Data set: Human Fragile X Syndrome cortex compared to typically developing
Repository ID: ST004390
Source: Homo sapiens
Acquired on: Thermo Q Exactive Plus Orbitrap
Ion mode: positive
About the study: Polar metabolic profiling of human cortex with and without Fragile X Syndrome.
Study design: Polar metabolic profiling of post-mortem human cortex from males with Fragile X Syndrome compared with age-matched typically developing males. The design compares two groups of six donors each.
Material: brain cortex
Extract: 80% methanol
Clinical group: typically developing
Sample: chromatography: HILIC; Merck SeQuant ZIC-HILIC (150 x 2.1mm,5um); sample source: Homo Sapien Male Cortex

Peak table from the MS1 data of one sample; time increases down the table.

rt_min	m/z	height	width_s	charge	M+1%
4.25	417.215	4.8e4	12	-	-
4.28	81.045	1.7e5	32	-	-
4.28	188.092	1.4e5	51	-	-
4.28	135.024	1.2e5	20	-	-
4.28	352.197	1.1e5	40	-	-
4.28	280.162	1.1e5	149	-	-
4.28	245.091	9.6e4	17	-	-
4.28	203.223	9.4e4	26	-	-
4.28	141.102	8.0e4	30	-	-
4.28	175.131	7.1e4	22	-	-
4.28	230.067	6.2e4	12	-	-
4.28	95.086	4.7e4	14	-	-
4.30	241.116	4.8e5	33	-	-
4.30	243.134	4.3e5	32	-	-
4.30	289.121	4.3e5	55	1	14
4.30	262.118	2.0e5	22	-	-
4.30	146.165	1.2e5	43	-	-
4.30	365.683	1.1e5	17	-	-
4.30	89.020	9.5e4	19	-	-
4.30	461.241	8.7e4	17	-	-
4.30	302.196	5.0e4	9	-	-
4.32	103.055	5.9e5	7	-	-
4.32	100.076	5.6e5	35	-	-
4.32	119.086	4.5e5	10	-	-
4.32	242.150	3.6e5	36	-	-
4.32	74.061	2.4e5	40	-	-
4.32	174.022	1.7e5	24	-	-
4.32	364.136	1.7e5	14	-	-
4.32	414.234	1.2e5	43	-	-
4.32	154.123	5.0e4	16	-	-
4.32	145.133	4.6e4	9	-	-
4.35	282.142	6.8e5	27	1	13
4.35	302.150	4.7e5	27	-	-
4.35	311.179	3.0e5	39	-	-
4.35	100.022	2.1e5	23	-	-
4.35	220.129	1.7e5	13	-	-
4.35	86.006	1.7e5	35	-	-
4.35	237.164	1.3e5	147	-	-
4.35	317.182	1.1e5	29	-	-
4.35	400.218	6.9e4	13	-	-
4.35	251.070	6.3e4	30	-	-
4.35	211.200	6.2e4	6	-	-
4.37	139.050	2.7e5	45	-	-
4.37	135.026	2.6e5	26	-	-
4.37	312.191	2.1e5	35	-	-
4.37	246.114	2.0e5	39	-	-
4.37	70.066	2.0e5	9	-	-
4.37	122.024	1.9e5	32	-	-
4.37	326.182	1.4e5	22	-	-
4.37	191.053	8.0e4	7	-	-
4.37	102.037	7.2e4	13	-	-
4.37	302.171	6.3e4	17	-	-
4.37	269.130	5.5e4	10	-	-
4.40	370.172	4.2e5	13	-	-
4.40	272.160	1.7e5	40	-	-
4.40	289.187	1.3e5	35	-	-
4.40	371.167	1.2e5	6	-	-
4.40	152.057	1.2e5	7	-	-
4.40	180.129	8.3e4	49	-	-
4.40	126.066	7.1e4	23	-	-
4.42	114.078	6.2e5	22	-	-
4.42	223.108	5.7e5	17	1	17
4.42	460.238	3.8e5	19	-	-
4.42	287.117	2.8e5	20	-	-
4.42	207.080	2.1e5	14	-	-
4.42	142.061	1.5e5	14	-	-
4.42	293.074	1.3e5	19	-	-
4.42	272.058	1.1e5	16	-	-
4.42	146.118	9.8e4	27	-	-
4.42	74.098	8.2e4	10	-	-
4.42	192.102	7.7e4	17	-	-
4.42	244.137	4.4e4	10	-	-
4.44	342.156	2.1e5	24	-	-
4.44	137.059	1.4e5	16	-	-
4.44	82.014	1.1e5	6	-	-
4.44	167.093	8.5e4	10	-	-
4.47	171.076	4.7e5	40	-	-
4.47	373.189	1.4e5	32	-	-
4.47	238.107	1.2e5	23	-	-
4.47	171.100	8.4e4	95	-	-
4.47	306.144	7.5e4	13	-	-
4.49	114.026	3.2e5	13	-	-
4.49	328.197	1.6e5	23	-	-
4.49	114.050	1.5e5	30	-	-
4.49	114.043	1.3e5	33	-	-
4.49	215.144	1.0e5	13	-	-
4.49	286.958	8.6e4	134	-	-
4.49	159.157	8.5e4	9	-	-
4.49	188.129	6.6e4	16	-	-
4.49	277.127	5.9e4	10	-	-
4.51	119.086	5.0e5	19	-	-
4.51	217.014	3.7e5	10	-	-
4.51	152.022	2.0e5	14	-	-
4.51	112.095	1.2e5	14	-	-
4.51	88.077	7.0e4	10	-	-
4.51	79.022	4.7e4	7	-	-
4.54	279.093	5.5e5	11	-	-
4.54	325.154	4.9e5	27	-	-
4.54	115.087	3.8e5	14	-	-
4.54	172.112	3.5e5	11	-	-
4.54	366.151	3.3e5	19	-	-
4.54	333.176	3.3e5	19	-	-
4.54	156.042	2.7e5	13	-	-
4.54	243.185	1.5e5	10	-	-
4.54	355.159	1.2e5	13	-	-
4.56	114.073	7.7e5	24	-	-
4.56	86.072	6.2e5	24	-	-
4.56	219.012	2.2e5	10	-	-
4.56	261.090	7.4e4	14	-	-
4.59	114.027	5.2e5	17	-	-
4.59	326.146	1.2e5	26	-	-
4.61	114.074	8.3e5	16	-	-
4.61	249.107	1.9e5	16	-	-
4.61	176.070	1.8e5	29	-	-
4.61	210.050	1.7e5	33	-	-
4.63	98.097	1.8e5	37	-	-
4.66	228.122	5.1e5	14	-	-
4.66	454.755	1.7e5	20	-	-
4.68	210.087	1.9e5	26	-	-
4.68	276.180	1.7e5	62	-	-
4.68	130.065	1.6e5	29	-	-
4.68	411.173	1.3e5	16	-	-
4.71	114.060	8.6e5	14	-	-
4.71	114.053	5.1e5	22	-	-
4.73	114.081	4.3e5	11	-	-
4.73	250.051	3.7e5	21	-	-
4.73	282.142	1.5e5	13	-	-
4.75	114.105	3.6e5	26	-	-
4.78	416.212	7.1e5	20	-	-
4.78	132.065	2.9e5	32	-	-
4.80	114.080	4.9e5	9	-	-
4.80	197.090	3.6e5	19	-	-
4.80	120.088	2.5e5	24	-	-
4.80	120.091	1.9e5	11	-	-
4.80	120.038	1.8e5	20	-	-
4.80	181.053	1.4e5	19	-	-
4.83	90.055	7.3e5	50	-	-
4.83	143.118	3.8e5	14	-	-
4.83	119.073	3.5e5	13	-	-
4.83	105.070	2.9e5	16	-	-
4.83	243.185	2.3e5	19	-	-
4.83	519.113	2.3e5	9	-	-
4.83	227.101	1.5e5	19	-	-
4.83	217.118	1.5e5	20	-	-
4.83	81.045	1.4e5	26	-	-
4.83	373.208	1.4e5	19	-	-
4.83	190.127	1.4e5	14	-	-
4.83	226.082	1.3e5	24	-	-
4.83	229.148	1.3e5	42	-	-
4.85	121.078	7.2e5	17	-	-
4.85	93.070	6.2e5	16	-	-
4.85	190.086	5.2e5	13	-	-
4.85	144.066	4.9e5	59	-	-
4.85	144.081	4.3e5	14	-	-
4.85	121.065	2.8e5	17	-	-
4.85	365.181	2.8e5	24	2	47
4.85	267.058	2.7e5	13	-	-
4.85	187.108	2.3e5	16	-	-
4.85	276.126	1.9e5	16	-	-
4.85	355.159	1.6e5	21	-	-
4.85	200.201	1.2e5	7	-	-
4.85	536.394	1.2e5	16	-	-
4.85	417.215	1.0e5	17	-	-
4.87	104.107	8.6e5	7	-	-
4.87	143.082	7.4e5	14	-	-
4.87	167.083	6.7e5	17	-	-
4.87	298.114	5.1e5	23	-	-
4.87	102.047	4.3e5	19	-	-
4.87	108.045	2.9e5	16	-	-
4.87	77.039	2.7e5	20	-	-
4.87	79.055	2.5e5	16	-	-
4.87	237.090	1.9e5	17	-	-
4.87	404.217	1.5e5	9	-	-
4.87	134.081	1.3e5	14	-	-
4.87	326.182	1.1e5	11	-	-
4.87	213.094	1.1e5	9	-	-
4.90	214.091	6.5e5	27	-	-
4.90	303.166	2.3e5	23	-	-
4.90	192.102	2.1e5	23	-	-
4.90	166.062	2.0e5	14	-	-
4.90	284.100	1.9e5	23	-	-
4.90	120.123	1.8e5	17	-	-
4.90	269.074	1.5e5	6	-	-
4.90	303.095	1.2e5	27	-	-
4.90	144.138	1.0e5	10	-	-
4.92	120.077	8.9e5	4	-	-
4.92	166.080	8.5e5	6	-	-
4.92	119.086	5.0e5	6	-	-
4.92	279.093	2.5e5	14	-	-
4.92	80.050	1.7e5	21	-	-
4.92	317.182	1.6e5	17	-	-
4.92	148.076	1.6e5	21	-	-
4.92	269.211	1.3e5	11	-	-
4.92	414.234	1.2e5	21	-	-
4.94	120.073	2.0e5	10	-	-
4.94	203.102	1.3e5	14	-	-
4.94	276.155	1.1e5	11	-	-
4.94	89.060	9.5e4	16	-	-
4.97	146.081	6.1e5	17	-	-
4.97	132.066	4.5e5	14	-	-
